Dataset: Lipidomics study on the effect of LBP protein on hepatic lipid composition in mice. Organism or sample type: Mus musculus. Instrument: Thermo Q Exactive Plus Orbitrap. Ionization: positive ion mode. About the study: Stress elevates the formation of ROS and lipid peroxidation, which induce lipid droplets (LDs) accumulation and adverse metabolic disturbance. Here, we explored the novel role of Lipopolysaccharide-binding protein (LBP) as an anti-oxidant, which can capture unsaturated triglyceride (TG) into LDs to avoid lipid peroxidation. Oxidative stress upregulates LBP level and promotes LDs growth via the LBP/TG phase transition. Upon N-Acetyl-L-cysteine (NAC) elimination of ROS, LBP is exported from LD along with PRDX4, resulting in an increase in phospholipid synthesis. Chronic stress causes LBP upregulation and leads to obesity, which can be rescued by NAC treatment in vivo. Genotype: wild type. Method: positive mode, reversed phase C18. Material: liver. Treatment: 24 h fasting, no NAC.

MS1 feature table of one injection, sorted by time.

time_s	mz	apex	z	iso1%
1246	876.7982	8.7e6	-	-
1246	902.8132	8.4e6	1	55
1246	896.7690	6.0e6	1	60
1246	760.5822	5.5e6	1	37
1246	782.5686	5.4e6	1	47
1246	786.5998	5.0e6	1	50
1246	806.5689	4.6e6	1	54
1246	926.8141	4.2e6	1	65
1246	924.7985	3.8e6	1	68
1246	810.5996	3.5e6	1	51
1246	879.7396	3.5e6	-	-
1246	922.7836	3.4e6	1	65
1246	768.5528	3.3e6	1	43
1246	848.7688	3.3e6	1	59
1246	928.8288	3.2e6	1	58
1246	877.7247	2.9e6	1	58
1246	903.7393	2.8e6	1	63
1246	905.7542	2.2e6	1	60
1246	920.7685	2.1e6	1	56
1246	870.7543	2.0e6	1	61
1246	948.7989	1.9e6	1	60
1246	834.6000	1.7e6	-	-
1246	764.5218	1.6e6	1	54
1246	901.7252	1.6e6	1	75
1246	846.7536	1.6e6	1	59
1246	917.6973	1.5e6	-	-
1246	950.8136	1.5e6	1	59
1246	946.7838	1.4e6	1	58
1246	764.5731	1.3e6	-	-
1246	792.5527	1.2e6	1	53
1246	952.8286	9.6e5	-	-
1246	932.7853	9.1e5	1	62
1246	894.7542	9.0e5	-	-
1246	930.7700	9.0e5	1	87
1246	927.7383	8.6e5	1	76
1246	943.7113	8.6e5	-	-
1246	780.5511	8.4e5	-	-
1246	916.7904	8.0e5	1	51
1246	929.7543	7.6e5	-	-
1246	944.7677	7.5e5	1	66
1246	909.7112	7.5e5	1	47
1246	708.5118	7.2e5	1	51
1246	740.5222	6.8e5	-	-
1246	430.9131	6.4e5	-	-
1246	844.7386	6.0e5	1	53
1246	875.7092	5.9e5	1	59
1246	914.7749	5.5e5	-	-
1246	750.5588	5.5e5	-	-
1246	954.8449	5.5e5	-	-
1246	907.6973	5.3e5	-	-
1246	890.7754	5.2e5	-	-
1246	716.5216	4.8e5	-	-
1246	868.7403	4.8e5	-	-
1246	925.7246	4.8e5	1	85
1255	898.7833	1.1e7	1	63
1255	876.7979	9.4e6	1	52
1255	810.5991	9.1e6	1	51
1255	768.5526	9.1e6	1	48
1255	902.8136	8.6e6	1	55
1255	896.7675	6.4e6	1	59
1255	784.5817	5.1e6	1	38
1255	834.5993	4.6e6	1	51
1255	926.8142	3.9e6	1	67
1255	848.7682	3.9e6	1	55
1255	764.5205	3.8e6	1	46
1255	924.7983	3.7e6	1	67
1255	922.7814	3.6e6	1	61
1255	928.8282	3.0e6	1	52
1255	792.5520	2.9e6	1	54
1255	813.6829	2.6e6	1	50
1255	850.7826	2.5e6	1	47
1255	895.7119	2.5e6	1	56
1255	787.6654	2.4e6	1	43
1255	734.5687	2.3e6	1	49
1255	920.7666	2.3e6	1	63
1255	870.7528	2.3e6	1	58
1255	815.6975	2.1e6	1	47
1255	893.6971	2.0e6	1	65
1255	744.5529	1.9e6	1	47
1255	919.7115	1.9e6	1	57
1255	846.7533	1.8e6	1	62
1255	740.5218	1.8e6	1	50
1255	948.7986	1.7e6	1	64
1255	930.8428	1.6e6	1	49
1255	946.7827	1.6e6	1	59
1255	766.5351	1.5e6	1	46
1255	716.5218	1.4e6	1	41
1255	921.7255	1.4e6	1	55
1255	950.8134	1.4e6	1	76
1255	756.5526	1.1e6	1	45
1255	832.5832	1.1e6	1	49
1255	904.5894	1.0e6	1	50
1255	627.5348	1.0e6	1	42
1255	894.7521	9.6e5	1	41
1255	790.5309	9.3e5	1	47
1255	742.5370	9.1e5	1	45
1255	932.7867	9.0e5	1	65
1255	944.7648	8.8e5	1	52
1255	930.7712	8.2e5	1	86
1255	801.6829	7.8e5	1	53
1255	918.6999	7.4e5	-	-
1255	844.7372	7.3e5	1	50
1255	648.6289	7.0e5	1	39
1255	916.7910	6.5e5	1	70
1255	772.5832	6.3e5	1	38
1255	890.7755	6.3e5	1	65
1255	929.7540	6.0e5	-	-
1255	804.5510	6.0e5	1	45
1255	941.6972	5.9e5	1	75
1255	703.5744	5.9e5	1	39
1255	1467.0035	5.6e5	-	-
1255	888.7602	5.5e5	1	60
1255	869.6970	5.5e5	1	57
1255	914.7756	5.3e5	1	56
1255	708.5112	5.1e5	-	-
1255	496.3390	5.1e5	-	-
1255	811.6648	5.0e5	1	39
1255	828.5466	5.0e5	1	50
1255	868.7382	4.8e5	-	-
1255	812.5454	4.8e5	1	33
1257	780.5509	1.1e6	1	54
1257	788.5452	7.1e5	-	-
1257	774.5619	7.0e5	1	53
1257	772.5467	7.0e5	1	46
